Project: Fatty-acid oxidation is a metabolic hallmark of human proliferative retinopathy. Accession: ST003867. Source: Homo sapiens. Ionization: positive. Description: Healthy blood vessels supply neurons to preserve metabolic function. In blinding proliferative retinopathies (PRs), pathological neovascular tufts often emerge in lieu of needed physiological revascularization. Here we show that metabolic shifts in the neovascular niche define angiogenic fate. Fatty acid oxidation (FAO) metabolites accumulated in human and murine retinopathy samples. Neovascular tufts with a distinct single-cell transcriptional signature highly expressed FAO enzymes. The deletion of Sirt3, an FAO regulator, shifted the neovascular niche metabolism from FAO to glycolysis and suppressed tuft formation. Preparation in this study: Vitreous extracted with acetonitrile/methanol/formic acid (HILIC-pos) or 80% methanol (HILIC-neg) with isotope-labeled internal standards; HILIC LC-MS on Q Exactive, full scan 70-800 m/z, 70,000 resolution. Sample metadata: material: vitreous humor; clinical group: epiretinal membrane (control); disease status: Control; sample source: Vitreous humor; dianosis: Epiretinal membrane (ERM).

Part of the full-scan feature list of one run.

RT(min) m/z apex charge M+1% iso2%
10.26 74.096 2.6e6 - - -
10.31 135.102 5.6e6 1 0 -
10.33 135.101 5.5e6 1 0 -
10.33 73.065 1.7e6 - - -
10.36 135.101 5.8e6 - - -
10.36 158.027 2.7e6 - - -
10.36 74.096 2.7e6 - - -
10.36 73.065 1.8e6 - - -
10.39 125.986 1.8e6 - - -
10.47 125.986 1.8e6 - - -
10.51 258.110 1.7e7 1 9 1
10.51 280.092 6.8e6 1 8 1
10.52 104.107 4.2e6 1 6 -
10.53 135.102 5.3e6 - - -
10.53 74.096 2.6e6 - - -
10.55 74.096 2.5e6 - - -
10.56 135.102 6.1e6 - - -
10.56 73.065 1.9e6 - - -
10.58 125.986 1.7e6 - - -
10.63 158.027 2.6e6 - - -
10.67 135.101 6.3e6 - - -
10.67 73.065 1.9e6 - - -
10.69 74.096 2.5e6 - - -
10.70 158.027 2.9e6 - - -
10.73 125.986 1.7e6 - - -
10.76 135.102 6.7e6 - - -
10.77 73.065 2.0e6 - - -
10.80 158.027 3.1e6 - - -
10.81 73.065 1.9e6 - - -
10.81 125.986 1.7e6 - - -
10.86 73.065 1.9e6 - - -
10.95 74.096 2.4e6 - - -
10.98 74.096 2.6e6 - - -
11.00 135.102 6.7e6 - - -
11.00 73.065 2.0e6 - - -
11.06 74.096 2.5e6 - - -
11.08 158.027 2.8e6 - - -
11.08 73.065 2.0e6 - - -
11.14 74.096 2.6e6 - - -
11.19 135.102 6.4e6 - - -
11.28 74.096 2.4e6 - - -
11.29 135.102 6.7e6 1 0 -
11.29 158.027 2.8e6 - - -
11.29 73.065 2.0e6 - - -
11.43 189.160 3.9e6 1 10 -
11.43 73.065 1.8e6 - - -
11.46 158.027 2.8e6 - - -
11.55 158.027 2.8e6 - - -
11.56 74.096 2.5e6 - - -
11.61 74.096 2.6e6 - - -
11.63 158.027 3.0e6 - - -
11.70 135.101 5.8e6 - - -
11.70 74.096 2.4e6 - - -
11.72 73.065 1.6e6 - - -
11.78 74.096 2.5e6 - - -
11.94 135.102 5.2e6 - - -
11.97 74.096 2.4e6 - - -
11.99 73.065 1.8e6 - - -
12.04 135.102 5.6e6 - - -
12.04 73.065 1.6e6 - - -
12.10 74.096 2.4e6 - - -
12.11 74.096 2.2e6 - - -
12.13 74.096 2.4e6 - - -
12.19 158.027 3.2e6 - - -
12.23 135.101 5.3e6 - - -
12.26 74.096 2.4e6 - - -
12.34 74.096 2.4e6 - - -
12.38 74.096 2.2e6 - - -
12.48 74.096 2.2e6 - - -
12.49 158.027 3.2e6 - - -
12.53 135.101 4.6e6 - - -
12.54 74.096 2.4e6 - - -
12.58 135.101 5.2e6 - - -
12.59 74.096 2.4e6 - - -
12.64 74.096 2.3e6 - - -
12.71 74.096 2.3e6 - - -
12.74 73.065 1.6e6 - - -
12.80 158.027 3.3e6 - - -
12.82 135.102 5.6e6 - - -
12.82 73.065 1.7e6 - - -
12.85 74.096 2.3e6 - - -
12.86 135.101 6.1e6 - - -
12.87 73.065 1.9e6 - - -
12.91 141.959 1.8e6 - - -
12.95 74.096 2.3e6 - - -
12.97 135.101 6.4e6 - - -
13.01 141.959 1.8e6 - - -
13.04 135.101 6.1e6 - - -
13.04 74.096 2.3e6 - - -
13.04 73.065 1.8e6 - - -
13.06 74.096 2.3e6 - - -
13.08 158.027 3.4e6 - - -
13.12 74.096 2.3e6 - - -
13.13 74.096 2.2e6 - - -
13.21 135.101 5.1e6 - - -
13.24 74.096 2.2e6 - - -
13.26 158.027 3.1e6 - - -
13.26 74.096 2.2e6 - - -
13.33 74.096 2.3e6 - - -
13.34 158.027 3.3e6 - - -
13.35 135.101 4.8e6 - - -
13.38 141.959 1.8e6 - - -
13.39 158.027 2.6e6 - - -
13.42 141.959 1.7e6 - - -
13.43 74.096 2.3e6 - - -
13.53 158.027 3.3e6 - - -
13.55 73.065 1.9e6 - - -
13.57 135.101 5.9e6 - - -
13.60 73.065 1.8e6 - - -
13.66 74.096 2.3e6 - - -
13.66 73.065 1.9e6 - - -
13.67 158.027 3.3e6 - - -
13.68 141.959 1.9e6 - - -
13.68 215.093 1.9e6 - - -
13.71 135.101 5.4e6 - - -
13.71 73.065 1.7e6 - - -
13.75 158.027 3.1e6 - - -
13.75 141.959 2.0e6 - - -
13.76 135.102 5.6e6 - - -
13.77 135.101 5.4e6 - - -
13.82 74.096 2.3e6 - - -
13.84 158.027 3.1e6 - - -
13.84 74.096 2.3e6 - - -
13.84 73.065 1.7e6 - - -
13.87 141.959 1.9e6 - - -
13.99 74.096 2.2e6 - - -
13.99 141.959 2.0e6 - - -
14.01 135.101 5.3e6 - - -
14.03 141.959 2.0e6 - - -
14.03 158.027 3.4e6 - - -
14.03 74.096 2.2e6 - - -
14.06 135.101 5.1e6 - - -
14.06 158.027 2.9e6 - - -
14.06 141.959 1.9e6 - - -
14.07 74.096 2.2e6 - - -
14.17 74.096 2.2e6 - - -
14.20 135.102 5.4e6 - - -
14.23 73.065 1.8e6 - - -
14.23 214.090 1.7e7 - - -
14.23 158.027 3.3e6 - - -
14.23 141.959 2.0e6 - - -
14.24 135.101 6.4e6 1 0 -
14.27 182.985 2.0e6 - - -
14.32 74.096 2.1e6 - - -
14.35 158.027 3.2e6 - - -
14.35 74.096 2.3e6 - - -
14.35 73.065 1.6e6 - - -
14.37 135.101 7.0e6 - - -
14.37 73.065 2.2e6 - - -
14.37 141.959 2.0e6 - - -
14.37 89.060 1.6e6 - - -
14.44 74.096 2.1e6 - - -
14.47 135.101 6.8e6 - - -
14.50 74.096 2.3e6 - - -
14.52 73.065 2.1e6 - - -
14.55 135.102 5.5e6 - - -
14.61 141.959 2.1e6 - - -
14.65 74.096 2.2e6 - - -
14.65 73.065 1.8e6 - - -
14.69 214.090 1.6e7 - - -
14.70 158.027 3.3e6 - - -
14.73 141.959 2.1e6 - - -
14.81 73.065 1.9e6 - - -
14.82 158.027 3.1e6 - - -
14.82 74.096 2.2e6 - - -
14.83 198.185 2.1e6 - - -
14.84 135.102 5.7e6 1 6 -
14.89 135.101 5.8e6 - - -
14.91 74.096 2.2e6 - - -
14.98 135.101 6.4e6 - - -
14.99 135.101 7.1e6 - - -
15.02 141.959 2.1e6 - - -
15.02 73.065 2.1e6 - - -
15.05 135.101 6.5e6 - - -
15.05 74.096 2.2e6 - - -
15.07 74.096 2.2e6 - - -
15.15 135.101 6.1e6 - - -
15.15 158.027 3.1e6 - - -
15.15 74.096 2.2e6 - - -
15.15 73.065 1.9e6 - - -
15.19 74.096 2.2e6 - - -
15.23 158.027 3.2e6 - - -
15.23 141.959 2.1e6 - - -
15.27 74.096 2.2e6 - - -
15.31 135.101 5.7e6 - - -
15.33 74.096 2.2e6 - - -
15.36 73.065 1.8e6 - - -
15.45 158.027 2.9e6 - - -
15.46 141.959 2.1e6 - - -
15.47 182.985 2.0e6 - - -
15.49 135.101 6.9e6 - - -
15.52 73.065 1.9e6 - - -
15.54 141.959 2.1e6 - - -
15.57 141.959 2.2e6 - - -
15.63 135.101 6.1e6 - - -
15.64 73.065 1.8e6 - - -
15.66 74.096 2.2e6 - - -
15.67 158.027 3.2e6 - - -
15.67 198.185 2.1e6 - - -
15.74 158.027 3.0e6 - - -
15.79 74.096 2.2e6 - - -
15.81 73.065 1.7e6 - - -
15.82 74.096 2.2e6 - - -
15.84 73.065 1.6e6 - - -
15.85 141.959 2.2e6 - - -
15.87 74.096 2.1e6 - - -
15.90 158.027 3.1e6 - - -
15.91 73.065 1.7e6 - - -
15.94 135.102 5.1e6 - - -
15.96 135.101 6.6e6 - - -
